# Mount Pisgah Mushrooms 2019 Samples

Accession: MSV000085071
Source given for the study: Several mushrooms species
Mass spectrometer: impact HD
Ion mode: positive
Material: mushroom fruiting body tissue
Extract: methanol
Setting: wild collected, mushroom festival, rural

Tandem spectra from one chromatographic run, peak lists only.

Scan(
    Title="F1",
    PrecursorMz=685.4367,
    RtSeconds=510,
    ions=[
    (683.435,2),
    (685.437,100)
]
)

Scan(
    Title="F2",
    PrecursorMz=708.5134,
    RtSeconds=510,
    ions=[
    (439.198,13),
    (495.262,75),
    (496.265,24),
    (497.265,5),
    (551.327,95),
    (552.330,38),
    (553.331,8),
    (607.391,100),
    (608.394,47),
    (609.402,10),
    (663.455,75),
    (664.458,37),
    (665.461,11),
    (708.514,3)
]
)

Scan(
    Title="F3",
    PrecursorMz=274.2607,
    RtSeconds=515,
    ions=[
    (88.047,12),
    (105.042,5),
    (184.959,6),
    (254.239,5),
    (256.252,16),
    (274.260,100)
]
)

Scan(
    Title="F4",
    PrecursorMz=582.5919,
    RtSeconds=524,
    ions=[
    (162.026,3),
    (176.044,8),
    (184.958,4),
    (192.992,3),
    (200.955,3),
    (281.280,21),
    (282.266,100),
    (283.270,22),
    (299.293,37),
    (300.297,15),
    (301.299,3),
    (346.963,4),
    (537.531,19),
    (538.533,10)
]
)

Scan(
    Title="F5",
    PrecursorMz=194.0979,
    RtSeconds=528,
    ions=[
    (77.006,6),
    (79.023,16),
    (103.026,25),
    (105.043,100),
    (106.044,8),
    (134.072,7),
    (135.065,6),
    (151.047,5),
    (176.086,11)
]
)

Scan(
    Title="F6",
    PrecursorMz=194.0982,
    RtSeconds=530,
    ions=[
    (79.023,12),
    (81.002,7),
    (103.026,21),
    (105.014,5),
    (105.042,100),
    (107.016,5)
]
)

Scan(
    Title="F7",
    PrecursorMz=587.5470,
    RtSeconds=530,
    ions=[
    (133.995,3),
    (158.942,3),
    (162.027,9),
    (164.011,2),
    (176.045,4),
    (184.958,6),
    (191.004,3),
    (197.057,3),
    (204.045,2),
    (242.920,2),
    (529.449,2),
    (585.538,7),
    (587.547,100)
]
)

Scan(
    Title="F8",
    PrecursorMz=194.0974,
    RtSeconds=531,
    ions=[
    (79.023,13),
    (103.028,21),
    (105.041,100),
    (106.046,5),
    (132.057,4),
    (134.068,8),
    (135.067,4)
]
)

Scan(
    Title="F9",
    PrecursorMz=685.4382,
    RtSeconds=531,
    ions=[
    (176.007,4),
    (176.043,6),
    (184.961,5),
    (192.987,4),
    (343.213,3),
    (559.518,3),
    (683.440,43),
    (685.438,100)
]
)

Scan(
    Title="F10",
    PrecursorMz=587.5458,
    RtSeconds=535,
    ions=[
    (133.990,3),
    (176.047,10),
    (184.962,7),
    (191.006,3),
    (315.175,3),
    (437.190,5),
    (459.323,3),
    (585.532,5),
    (587.549,100)
]
)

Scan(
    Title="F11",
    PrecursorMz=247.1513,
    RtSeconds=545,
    ions=[
    (124.061,100),
    (135.945,7),
    (148.064,21),
    (165.092,15),
    (228.210,5)
]
)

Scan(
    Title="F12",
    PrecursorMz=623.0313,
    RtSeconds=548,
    ions=[
    (216.905,10),
    (289.929,10),
    (311.933,6),
    (331.944,9),
    (351.947,5),
    (353.946,6),
    (393.961,17),
    (413.965,12),
    (415.965,11),
    (455.982,16),
    (457.978,6),
    (475.989,14),
    (477.989,31),
    (540.002,94),
    (541.004,14),
    (558.016,32),
    (602.018,7),
    (623.032,100)
]
)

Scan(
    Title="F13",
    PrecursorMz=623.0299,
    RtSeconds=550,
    ions=[
    (125.967,4),
    (158.944,4),
    (226.933,6),
    (289.931,6),
    (331.943,8),
    (353.941,4),
    (373.957,4),
    (393.966,14),
    (413.968,12),
    (415.967,14),
    (455.982,21),
    (457.975,5),
    (475.990,20),
    (477.983,27),
    (540.005,85),
    (541.009,7),
    (558.011,24),
    (623.032,100)
]
)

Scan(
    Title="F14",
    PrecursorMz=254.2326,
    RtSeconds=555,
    ions=[
    (69.037,5),
    (81.040,5),
    (83.055,7),
    (86.067,5),
    (95.058,6),
    (97.072,11),
    (109.073,6),
    (123.092,8),
    (124.014,4),
    (128.117,4),
    (172.070,3),
    (184.961,5),
    (210.203,5),
    (212.219,100),
    (213.221,14),
    (214.101,3),
    (252.211,3),
    (254.234,14)
]
)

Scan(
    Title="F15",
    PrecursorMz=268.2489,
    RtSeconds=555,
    ions=[
    (69.037,9),
    (83.056,7),
    (97.072,8),
    (100.085,7),
    (111.088,5),
    (114.100,4),
    (136.037,4),
    (137.108,5),
    (142.132,6),
    (172.151,4),
    (182.080,5),
    (186.202,8),
    (207.194,6),
    (224.221,6),
    (226.236,100),
    (227.238,17),
    (268.249,17)
]
)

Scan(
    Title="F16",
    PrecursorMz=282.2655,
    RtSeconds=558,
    ions=[
    (96.063,5),
    (97.073,8),
    (111.088,8),
    (161.109,5),
    (202.848,5),
    (221.001,6),
    (228.876,5),
    (238.231,6),
    (238.861,7),
    (240.253,100),
    (241.254,23),
    (256.881,5),
    (282.266,29)
]
)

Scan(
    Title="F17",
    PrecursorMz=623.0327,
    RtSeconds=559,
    ions=[
    (331.943,7),
    (351.947,5),
    (353.950,5),
    (393.965,10),
    (413.967,8),
    (415.968,11),
    (455.984,14),
    (457.979,6),
    (475.987,14),
    (477.985,29),
    (540.004,80),
    (541.009,10),
    (558.013,27),
    (623.032,100)
]
)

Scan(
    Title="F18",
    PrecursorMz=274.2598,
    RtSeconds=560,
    ions=[
    (88.047,7),
    (100.938,6),
    (102.063,6),
    (106.058,12),
    (133.950,5),
    (148.060,8),
    (169.857,6),
    (192.892,5),
    (226.235,6),
    (256.247,28),
    (274.259,100)
]
)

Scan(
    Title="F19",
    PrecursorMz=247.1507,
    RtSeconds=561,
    ions=[
    (105.043,6),
    (107.031,6),
    (115.935,4),
    (118.948,11),
    (119.061,4),
    (120.944,5),
    (124.061,100),
    (133.949,7),
    (135.945,41),
    (136.961,9),
    (137.944,4),
    (143.948,5),
    (144.068,4),
    (148.062,37),
    (148.953,5),
    (149.050,4),
    (165.092,12),
    (168.870,5)
]
)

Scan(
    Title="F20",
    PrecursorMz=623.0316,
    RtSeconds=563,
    ions=[
    (125.965,4),
    (287.935,4),
    (289.930,6),
    (331.944,8),
    (351.949,6),
    (393.963,13),
    (413.971,9),
    (415.966,16),
    (455.982,15),
    (457.975,5),
    (475.989,20),
    (477.984,30),
    (540.004,81),
    (541.003,8),
    (558.015,29),
    (623.031,100)
]
)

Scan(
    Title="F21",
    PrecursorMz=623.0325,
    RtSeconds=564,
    ions=[
    (289.929,7),
    (331.941,7),
    (333.938,5),
    (351.951,8),
    (353.948,5),
    (393.964,20),
    (395.959,6),
    (413.970,12),
    (415.964,15),
    (455.983,19),
    (457.978,7),
    (475.989,19),
    (477.985,39),
    (478.983,5),
    (540.004,86),
    (541.006,11),
    (558.015,29),
    (623.032,100)
]
)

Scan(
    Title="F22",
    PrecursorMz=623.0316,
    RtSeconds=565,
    ions=[
    (125.965,4),
    (289.929,8),
    (291.927,4),
    (331.943,10),
    (351.951,13),
    (353.947,5),
    (393.965,21),
    (395.959,5),
    (413.971,12),
    (415.968,11),
    (455.983,16),
    (457.975,4),
    (475.987,22),
    (477.985,39),
    (540.004,91),
    (541.004,12),
    (558.016,31),
    (623.032,100)
]
)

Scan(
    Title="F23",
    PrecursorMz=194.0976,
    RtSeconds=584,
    ions=[
    (72.905,7),
    (77.011,5),
    (79.025,5),
    (90.872,7),
    (95.019,10),
    (103.027,14),
    (105.017,7),
    (105.042,100),
    (106.046,6),
    (107.022,8),
    (116.935,8),
    (118.917,4),
    (122.036,6),
    (134.949,6),
    (135.018,13),
    (135.076,4),
    (148.092,6),
    (164.963,8)
]
)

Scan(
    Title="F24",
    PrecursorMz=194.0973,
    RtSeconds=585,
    ions=[
    (72.905,4),
    (77.010,9),
    (79.022,16),
    (92.872,4),
    (95.020,6),
    (99.035,4),
    (102.917,4),
    (103.026,13),
    (105.015,5),
    (105.042,100),
    (107.023,4),
    (116.936,9),
    (134.076,4),
    (135.019,18),
    (144.934,4),
    (164.964,6),
    (170.890,4),
    (194.095,4)
]
)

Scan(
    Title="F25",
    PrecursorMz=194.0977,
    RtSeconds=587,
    ions=[
    (67.905,5),
    (77.007,5),
    (79.023,8),
    (90.874,5),
    (103.026,13),
    (105.017,7),
    (105.041,100),
    (106.044,8),
    (107.021,8),
    (116.937,11),
    (118.917,6),
    (120.053,6),
    (121.041,4),
    (125.939,6),
    (134.071,11),
    (135.017,16),
    (148.090,8),
    (148.986,5)
]
)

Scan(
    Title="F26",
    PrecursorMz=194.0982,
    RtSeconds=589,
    ions=[
    (72.906,6),
    (91.023,5),
    (95.019,5),
    (103.026,24),
    (105.015,7),
    (105.042,100),
    (106.050,6),
    (107.020,14),
    (133.037,6),
    (133.065,4),
    (135.019,16),
    (146.949,5),
    (180.893,4),
    (194.096,7)
]
)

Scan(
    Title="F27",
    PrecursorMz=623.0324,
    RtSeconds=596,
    ions=[
    (125.965,4),
    (289.930,6),
    (290.915,4),
    (329.946,5),
    (331.943,9),
    (351.952,7),
    (353.945,5),
    (393.963,19),
    (413.968,11),
    (415.965,10),
    (455.982,17),
    (475.988,17),
    (477.983,34),
    (540.003,85),
    (541.007,8),
    (558.015,29),
    (623.031,100)
]
)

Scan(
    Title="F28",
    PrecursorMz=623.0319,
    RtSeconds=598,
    ions=[
    (289.930,6),
    (290.914,4),
    (331.944,12),
    (351.950,9),
    (393.963,20),
    (413.972,13),
    (415.964,12),
    (416.950,4),
    (455.981,15),
    (457.982,6),
    (475.989,18),
    (477.984,32),
    (540.004,93),
    (541.007,9),
    (558.016,28),
    (623.032,100)
]
)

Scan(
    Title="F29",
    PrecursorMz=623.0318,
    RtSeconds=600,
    ions=[
    (287.934,5),
    (289.929,6),
    (331.943,11),
    (351.950,6),
    (353.944,5),
    (373.955,4),
    (393.962,19),
    (413.968,15),
    (415.966,9),
    (455.982,18),
    (457.978,7),
    (475.989,20),
    (477.985,36),
    (540.003,88),
    (541.006,9),
    (558.015,28),
    (623.031,100)
]
)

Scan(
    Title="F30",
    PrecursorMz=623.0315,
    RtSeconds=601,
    ions=[
    (289.928,6),
    (291.926,4),
    (331.943,10),
    (333.937,4),
    (351.950,8),
    (353.945,4),
    (373.957,4),
    (393.962,18),
    (413.968,10),
    (415.966,15),
    (455.981,17),
    (457.976,5),
    (475.989,18),
    (477.985,36),
    (540.004,92),
    (541.007,9),
    (558.014,29),
    (623.031,100)
]
)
